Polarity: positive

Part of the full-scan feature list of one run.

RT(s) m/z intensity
58 219.095 6.2e1
58 134.041 5.3e1
58 696.196 4.6e1
58 414.044 4.3e1
58 673.161 3.3e1
58 643.151 6.2e1
58 1139.228 5.6e1
58 525.668 2.4e1
58 741.150 2.0e1
59 1201.221 6.0e1
59 805.167 4.7e1
59 477.154 2.8e1
59 475.161 1.9e1
59 836.116 4.7e1
59 874.073 3.9e1
59 354.097 3.1e1
59 219.025 2.0e1
59 1123.236 1.7e1
59 1528.357 1.4e1
60 799.123 4.5e1
60 843.136 4.3e1
60 247.041 3.6e1
60 860.107 3.4e1
60 553.059 3.2e1
60 861.107 3.1e1
60 1141.241 3.1e1
60 518.991 2.7e1
60 1080.233 1.9e1
60 106.050 1.6e1
60 776.110 5.7e1
60 1239.172 3.0e1
61 275.988 6.1e1
61 455.002 3.6e1
61 501.026 3.0e1
61 1558.281 2.1e1
61 463.056 2.0e1
61 487.043 1.9e1
61 499.108 2.9e1
62 495.013 4.7e1
62 276.110 1.5e1
62 134.044 4.1e1
62 261.032 3.9e1
62 531.055 2.8e1
62 305.128 1.8e1
62 890.043 1.6e1
63 643.156 3.5e1
63 225.013 1.2e1
63 141.952 1.2e1
63 116.034 1.3e1
65 147.072 3.9e1
66 494.000 2.6e1
66 531.060 2.7e1
67 322.963 2.6e1
67 486.033 1.9e1
67 530.049 1.9e1
67 543.116 3.3e1
68 321.957 2.3e1
68 205.951 2.2e1
68 102.056 1.8e1
68 305.124 1.5e1
68 293.054 1.0e1
71 325.038 5.2e1
71 169.008 4.2e1
72 141.016 1.7e1
72 396.029 4.7e1
72 113.018 1.4e1
72 106.047 1.0e1
72 175.116 1.0e1
73 130.964 1.9e1
74 128.949 2.0e1
74 138.056 1.7e1
75 147.072 3.0e1
75 277.101 4.9e1
75 495.005 3.1e1
76 138.052 2.2e1
77 460.194 5.1e1
77 145.045 1.4e1
77 163.095 1.0e1
78 365.099 5.5e1
78 152.053 3.2e1
78 242.556 2.2e1
79 136.058 4.5e1
79 233.108 1.3e1
79 115.041 1.1e1
79 124.036 2.7e1
81 227.016 1.3e1
82 148.056 3.8e1
82 128.949 2.5e1
83 141.958 3.5e1
83 104.107 3.0e1
83 113.963 2.0e1
84 131.032 1.6e1
84 189.041 1.6e1
85 104.050 4.2e1
85 401.943 4.1e1
85 148.062 2.9e1
85 191.016 2.1e1
85 492.170 1.8e1
85 175.023 3.9e1
85 123.054 2.3e1
85 382.085 2.2e1
85 145.006 2.0e1
85 433.968 1.8e1
85 322.081 1.3e1
85 102.051 1.1e1
86 447.956 1.4e1
86 419.960 3.8e1
86 256.125 2.1e1
86 152.050 1.5e1
87 348.067 3.7e1
87 111.005 1.6e1
88 128.950 1.9e1
88 141.957 3.6e1
88 365.098 1.6e1
88 256.118 1.6e1
89 244.987 1.8e1
89 127.035 1.4e1
89 123.009 1.6e1
89 664.113 1.3e1
90 227.013 5.4e1
90 113.020 5.2e1
90 378.984 2.0e1
90 125.021 5.6e1
90 450.975 4.7e1
90 141.016 3.9e1
90 143.031 3.9e1
90 589.059 2.8e1
90 588.045 2.1e1
90 243.985 1.9e1
90 421.013 1.6e1
90 187.016 1.5e1
91 381.075 5.4e1
91 104.108 1.4e1
91 409.020 2.0e1
91 175.028 2.0e1
91 442.972 1.7e1
92 111.004 4.5e1
92 321.993 4.4e1
92 215.013 3.7e1
92 230.990 3.7e1
92 157.009 3.0e1
92 396.003 1.1e1
92 365.979 2.9e1
93 104.103 1.7e1
95 673.175 3.6e1
95 128.948 2.2e1
95 188.090 1.5e1
95 147.069 1.0e1
96 158.959 3.7e1
96 141.954 3.6e1
96 148.055 1.6e1
96 131.052 1.5e1
97 307.078 5.6e1
98 256.964 1.7e1
98 346.120 1.6e1
98 145.925 1.3e1
99 256.124 2.9e1
99 211.966 2.2e1
100 228.966 6.4e1
100 484.111 1.4e1
100 104.108 1.2e1
101 114.967 1.1e1
102 141.957 5.2e1
102 158.957 4.9e1
102 128.952 2.6e1
104 158.962 4.9e1
105 143.951 1.9e1
106 145.929 1.3e1
106 614.139 1.0e1
107 122.067 1.0e1
107 364.062 1.0e1
107 172.055 2.9e1
107 147.045 2.3e1
107 114.969 1.5e1
107 301.984 1.1e1
108 696.064 5.2e1
108 538.115 5.2e1
108 556.129 2.5e1
108 698.071 1.9e1
109 538.126 5.1e1
109 613.159 4.5e1
109 143.959 1.3e1
110 186.954 1.8e1
110 113.031 6.2e1
110 229.150 5.9e1
110 275.987 1.1e1
111 205.034 5.0e1
112 298.559 5.1e1
112 145.961 1.2e1
113 409.081 3.5e1
113 231.041 1.0e1
113 261.005 2.4e1
113 764.032 1.2e1
113 276.061 1.1e1
114 213.974 2.6e1
114 275.006 2.3e1
114 215.979 1.2e1
115 170.042 5.9e1
115 260.166 1.9e1
115 145.012 1.7e1
116 205.031 5.5e1
116 241.151 5.5e1
118 112.960 1.2e1
120 158.958 5.4e1
120 241.147 2.9e1
120 128.947 2.9e1
122 116.070 3.1e1
123 127.037 1.1e1
123 235.958 1.0e1
123 284.093 5.9e1
123 133.105 5.0e1
127 322.082 1.3e1
128 335.150 2.0e1
128 145.926 1.5e1
128 171.018 1.0e1
129 186.961 1.9e1
130 478.104 3.3e1
131 481.103 3.3e1
131 145.930 1.3e1
132 186.956 2.0e1
132 128.951 3.9e1
132 221.083 1.3e1
133 111.014 1.1e1
133 115.967 1.1e1
134 150.053 4.9e1
135 412.035 1.1e1
135 112.962 1.1e1
136 203.135 4.7e1
136 351.095 3.7e1
136 296.122 1.9e1
137 115.967 1.0e1
138 181.051 1.2e1
139 538.122 5.2e1
140 189.120 3.2e1
141 113.964 5.1e1
141 128.949 4.2e1
141 130.965 4.5e1
142 111.015 1.6e1
144 203.056 2.5e1
144 145.935 1.4e1
144 215.133 1.0e1
145 179.050 2.2e1
146 300.158 1.6e1
146 305.117 5.7e1
146 186.955 2.4e1
146 121.082 1.9e1
147 143.067 2.5e1
147 169.044 3.5e1
148 158.001 1.2e1
148 247.126 5.2e1
148 141.955 4.1e1
148 138.054 2.5e1
150 117.938 1.3e1
150 171.153 1.1e1
151 247.960 6.6e1
151 233.978 6.1e1
151 171.022 4.8e1
151 189.955 4.3e1
151 115.977 1.3e1
152 113.000 1.5e1
153 107.048 1.1e1
153 307.072 1.1e1
154 131.049 4.1e1
154 338.098 3.9e1
156 128.950 4.5e1
156 117.930 1.5e1
157 141.955 3.8e1
157 186.958 2.7e1
157 115.965 1.3e1
159 114.969 1.3e1
159 137.021 1.5e1
159 405.141 1.2e1
160 171.061 1.9e1
160 182.076 1.3e1
161 130.964 4.6e1
161 165.049 2.5e1
163 422.153 6.6e1
163 319.030 1.1e1
165 281.149 2.6e1
165 201.125 1.1e1
165 145.931 1.6e1
167 309.085 1.6e1
167 113.963 5.6e1
167 141.958 3.7e1
168 111.014 1.8e1
168 242.143 1.5e1
168 110.012 1.0e1
169 186.954 3.3e1
169 157.997 1.4e1
169 114.965 1.1e1
169 130.965 4.6e1
170 115.965 1.2e1
172 157.081 1.2e1
172 259.039 1.1e1
173 189.119 2.5e1
173 145.924 1.7e1
175 112.955 1.3e1
175 363.158 3.5e1
176 351.070 1.9e1
176 350.057 3.9e1
177 135.099 4.4e1
177 335.102 2.8e1
179 159.963 1.1e1
182 115.961 1.2e1
182 130.963 4.3e1
182 136.061 1.8e1
183 300.095 1.5e1
185 757.175 1.8e1
187 114.965 1.2e1
187 130.963 4.3e1
187 111.016 2.5e1
187 100.506 1.3e1
188 157.080 4.3e1
188 128.950 4.3e1
188 135.101 2.0e1
189 186.957 3.0e1
189 450.191 2.5e1
190 154.983 1.2e1
190 145.927 1.1e1
192 128.947 3.9e1
192 146.058 1.9e1
192 111.987 1.6e1
193 209.086 1.7e1
193 593.181 3.1e1
194 406.123 5.2e1
194 420.145 3.2e1
195 166.081 1.4e1
197 113.963 5.5e1
197 110.018 1.1e1
198 115.957 1.1e1
198 784.193 1.1e1
198 114.973 1.1e1
199 128.950 4.5e1
200 111.015 2.4e1
201 759.206 1.3e1
202 916.199 5.1e1
204 568.101 2.5e1
205 599.152 2.2e1
206 130.964 5.2e1
206 138.051 1.7e1
206 111.983 1.3e1
207 114.964 1.2e1
207 110.013 1.0e1
209 693.078 1.8e1
209 128.950 4.5e1
211 111.018 2.9e1
211 112.016 1.0e1
211 158.001 1.4e1
212 100.506 1.0e1
213 145.929 1.8e1
213 111.014 2.5e1
214 117.087 3.3e1
214 743.181 2.5e1
214 279.137 2.5e1
214 379.070 2.0e1
216 608.605 3.7e1
216 680.072 3.1e1
217 579.130 6.6e1
217 436.169 5.4e1
217 1214.188 4.6e1
217 157.996 1.4e1
217 611.136 1.3e1
218 693.068 3.9e1
218 112.953 1.2e1
218 112.013 1.3e1
219 130.961 4.8e1
219 727.184 3.1e1
220 177.052 5.4e1
220 295.153 2.2e1
221 186.954 3.2e1
221 147.041 2.1e1
221 212.159 2.0e1
222 158.003 1.2e1
222 773.201 4.2e1
223 221.063 2.4e1
223 616.240 2.3e1
223 111.977 1.1e1
223 243.042 6.7e1
224 757.175 2.5e1
224 743.186 2.1e1
224 100.508 1.4e1
226 773.159 1.3e1
227 141.956 2.9e1
227 145.930 1.3e1
227 113.961 4.8e1
227 265.151 4.6e1
228 1183.253 2.4e1
229 681.063 4.2e1
229 607.603 2.5e1
229 771.186 1.7e1
229 634.554 1.7e1
230 141.952 2.6e1
230 112.014 1.5e1
230 727.193 4.9e1
230 207.060 2.7e1
230 177.055 2.0e1
230 158.002 1.4e1
231 111.979 1.5e1
231 182.970 1.1e1
231 393.198 1.1e1
